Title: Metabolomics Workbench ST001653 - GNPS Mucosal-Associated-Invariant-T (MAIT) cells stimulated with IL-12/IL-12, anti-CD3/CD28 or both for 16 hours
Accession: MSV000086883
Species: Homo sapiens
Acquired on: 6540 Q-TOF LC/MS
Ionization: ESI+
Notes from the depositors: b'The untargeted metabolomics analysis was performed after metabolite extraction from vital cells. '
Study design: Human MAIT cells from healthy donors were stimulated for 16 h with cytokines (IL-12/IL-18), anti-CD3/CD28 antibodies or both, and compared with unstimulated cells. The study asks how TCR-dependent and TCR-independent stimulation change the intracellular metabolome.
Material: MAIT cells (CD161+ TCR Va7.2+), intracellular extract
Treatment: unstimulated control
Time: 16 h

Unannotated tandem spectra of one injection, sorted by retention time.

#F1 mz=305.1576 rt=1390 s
305.155 999
275.884 248
247.899 118
246.285 16
238.904 128
225.817 173
204.825 196
202.173 14
202.152 27
202.107 191
185.893 144
178.106 19
178.073 214
177.066 217
164.186 110
136.098 50
133.940 60
90.974 247
76.022 155
61.058 72

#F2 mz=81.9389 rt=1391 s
81.937 999
79.943 301
71.019 99

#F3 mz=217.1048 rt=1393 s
217.105 370
187.113 149
175.140 180
172.939 64
172.857 172
156.892 342
156.861 397
144.863 507
141.985 42
141.919 612
136.964 176
136.932 291
135.026 56
134.971 692
128.868 322
117.929 55
114.970 226
97.017 32
96.962 953
93.973 375
84.993 45
84.960 999

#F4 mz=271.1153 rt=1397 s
243.733 116
232.899 152
232.871 999
181.043 103
181.017 654
170.042 171
163.877 287
140.942 66
140.909 705
108.913 52
100.956 288

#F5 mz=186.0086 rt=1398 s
160.883 42
143.157 35
142.976 91
138.980 50
135.924 32
114.972 205
101.964 187
100.956 221
97.131 54
96.961 999
86.978 207
85.943 178
73.943 60
72.937 123
69.069 109

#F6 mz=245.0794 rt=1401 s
189.973 47
188.000 42
187.926 909
175.029 224
172.933 48
172.860 999
157.899 96
149.173 66
148.170 44
148.060 658
137.866 262
135.869 397
128.134 46
111.082 62
111.054 155
89.000 100
88.983 475
85.964 38
84.957 248

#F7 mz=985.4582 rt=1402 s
966.363 75
966.080 138
956.537 999
955.737 221
940.610 447
928.812 833
927.400 529
917.515 163
917.466 633
895.421 85
894.497 367
874.413 587
768.827 575
697.207 82
496.330 203
356.038 213
347.678 129
222.879 133
169.201 135
87.045 300
68.098 380
60.044 219

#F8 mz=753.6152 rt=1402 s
736.763 280
730.180 97
730.068 999
727.603 109
714.969 82
714.891 767
710.614 208
710.532 533
696.891 129
689.633 205
682.381 73
671.061 325
670.037 907
661.675 589
580.086 200
482.048 100
467.193 262
455.659 100
388.220 209
323.721 90
248.074 610
162.799 110

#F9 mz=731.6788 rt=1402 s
714.628 375
688.508 155
673.228 198
670.236 295
670.171 456
667.539 999
667.002 132
659.090 193
652.010 163
648.326 714
619.649 289
588.826 587
580.557 472
558.944 137
459.681 297
419.998 75
220.079 339
165.080 94
165.056 357
136.058 292
90.975 824
60.045 997

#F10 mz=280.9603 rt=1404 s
267.134 68
267.090 414
256.127 67
251.145 112
244.729 35
232.868 793
225.139 86
224.906 603
220.753 96
217.931 43
197.953 206
194.113 63
194.053 31
162.833 823
152.900 341
137.103 112
137.057 999
117.094 48
117.069 283

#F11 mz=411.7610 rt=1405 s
361.270 281
348.854 179
323.800 474
276.766 266
260.836 70
240.965 394
220.067 45
219.990 999
164.053 202
153.110 30
136.078 57
136.059 147
129.933 160
119.841 104
109.097 125
97.027 397

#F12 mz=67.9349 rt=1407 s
60.931 999
60.480 629

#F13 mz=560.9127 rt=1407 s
560.914 309
502.237 30
496.484 125
492.765 174
485.667 999
446.746 36
377.207 142
352.844 40
331.694 69
309.803 120
283.832 172
250.296 145
193.043 85
170.173 181
137.062 40
136.058 162
113.082 42
113.067 46
113.023 856
103.893 227
72.100 148

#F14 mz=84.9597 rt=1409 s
77.943 999
65.007 159
60.429 61
60.140 245

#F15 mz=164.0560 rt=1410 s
127.863 102
106.972 35
88.014 171
84.995 44
84.960 999

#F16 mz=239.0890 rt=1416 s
232.863 342
223.234 303
217.823 107
205.035 30
205.011 72
204.975 630
182.958 45
182.916 525
162.831 268
156.915 33
156.889 362
154.954 42
154.891 999
151.920 359
150.828 144
136.871 264
136.115 30
136.062 630
131.036 120
89.059 642
74.876 87
69.063 77

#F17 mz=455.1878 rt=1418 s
455.182 421
439.854 197
405.245 461
393.314 48
393.276 75
393.246 170
393.203 999
345.768 149
337.852 396
337.787 231
202.891 183
199.770 102
99.119 378
99.047 155

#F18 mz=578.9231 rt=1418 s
533.614 288
531.639 178
528.840 33
523.008 32
522.953 164
516.379 31
490.682 192
458.302 43
446.876 57
286.846 152
266.242 155
203.170 55
177.064 461
136.062 999
86.986 61

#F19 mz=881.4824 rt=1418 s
837.516 210
836.545 85
835.671 256
834.513 101
824.006 125
820.618 146
815.444 999
808.666 143
804.538 650
774.668 269
759.518 112
728.604 82
381.437 103
297.199 165
287.271 154
248.074 611
239.212 160
213.989 127
159.935 82
114.014 89
113.979 155
66.972 78

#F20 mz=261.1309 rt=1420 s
261.130 259
248.919 550
236.069 217
228.865 77
228.817 914
209.095 266
201.886 314
192.951 290
183.113 231
180.905 566
178.097 59
178.072 244
176.059 235
172.862 263
151.962 60
151.923 515
144.911 64
142.927 307
135.053 169
131.035 329
128.872 999
119.084 185

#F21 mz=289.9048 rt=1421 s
270.890 325
269.979 113
248.238 198
219.142 439
217.887 108
217.855 759
216.868 154
208.860 282
202.893 548
172.861 470
136.061 563
113.033 999
106.049 139
106.029 869

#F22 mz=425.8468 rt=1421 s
382.801 409
374.792 314
373.786 509
366.313 45
366.228 594
353.739 128
352.255 256
351.726 105
332.825 62
327.791 356
326.798 458
312.873 366
304.817 52
304.757 361
300.965 98
248.151 361
248.078 554
136.111 51
136.063 999
84.046 306

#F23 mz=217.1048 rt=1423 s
217.106 704
199.155 60
199.003 46
198.934 614
172.863 380
160.913 489
136.931 999
136.870 157
128.868 248
128.109 135
118.919 335
117.103 44
116.017 32
113.906 112
113.091 93
111.083 43
111.044 496
95.095 38
95.051 521

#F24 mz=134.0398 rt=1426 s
131.025 85
119.107 202
119.047 744
119.037 674
118.920 381
92.949 280
91.039 47
91.020 67
90.996 551
90.053 57
88.954 737
75.015 36
74.999 47
74.078 117
65.012 256
62.998 82
62.981 343
61.016 43
60.987 999

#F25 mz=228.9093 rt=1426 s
214.773 121
193.201 324
187.866 324
169.865 105
95.102 40
95.061 999

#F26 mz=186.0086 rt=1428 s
102.967 45
101.967 113
100.957 80
100.932 64
96.961 999
86.947 48
85.946 113
73.944 72

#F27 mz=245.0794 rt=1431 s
210.856 979
189.160 296
188.904 999
187.966 120
187.907 868
183.892 864
180.866 240
172.856 354
156.931 279
147.911 214
141.918 280
136.083 37
136.060 269
80.009 117
77.960 93

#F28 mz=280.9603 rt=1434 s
270.819 398
265.827 312
264.270 173
245.914 68
240.929 195
220.875 427
220.079 398
218.867 135
178.138 34
178.071 999
157.897 432
148.175 36
148.056 207
148.034 263
145.069 39
136.061 653
132.899 101
120.034 402
114.878 79
94.070 47
94.042 716

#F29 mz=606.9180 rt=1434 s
572.027 44
571.916 738
571.686 100
571.669 143
569.460 179
562.930 544
562.688 56
561.913 51
561.145 155
560.239 56
560.142 999
520.376 46
518.459 44
491.886 479
439.701 137
437.725 331
392.832 143
355.067 206
314.057 89
191.228 186
177.061 618

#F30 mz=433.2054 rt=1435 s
394.834 51
389.179 243
380.208 187
357.804 395
355.055 127
353.771 172
352.846 32
352.770 696
347.841 122
319.872 51
319.827 91
319.772 999
295.815 101
256.193 36
249.931 455
217.135 40
217.103 271
200.020 77
111.043 523
97.028 963
83.050 430
79.035 84

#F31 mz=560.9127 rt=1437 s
526.235 38
513.872 31
513.799 341
507.826 32
507.794 58
507.730 603
500.138 317
495.195 642
447.984 158
408.787 260
398.759 390
379.779 165
350.012 232
306.330 257
291.313 323
290.203 106
245.124 301
231.071 694
140.039 197
84.999 156
84.958 999

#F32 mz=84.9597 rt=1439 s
84.957 573
73.107 205
73.036 117
69.933 698
67.971 59
67.936 999

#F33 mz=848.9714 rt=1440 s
800.357 96
767.450 880
738.057 135
736.367 334
735.583 81
730.769 135
726.290 155
723.714 128
721.077 397
683.920 91
611.606 99
607.076 167
603.811 330
466.810 143
453.103 215
289.753 47
286.310 101
223.024 141
152.054 731
136.111 54
136.060 999

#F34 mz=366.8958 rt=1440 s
291.827 810
291.804 763
290.843 93
290.144 288
272.340 981
271.121 106
271.090 587
271.027 126
266.096 110
266.056 619
235.841 372
206.063 195
162.071 292
151.053 999
113.986 74
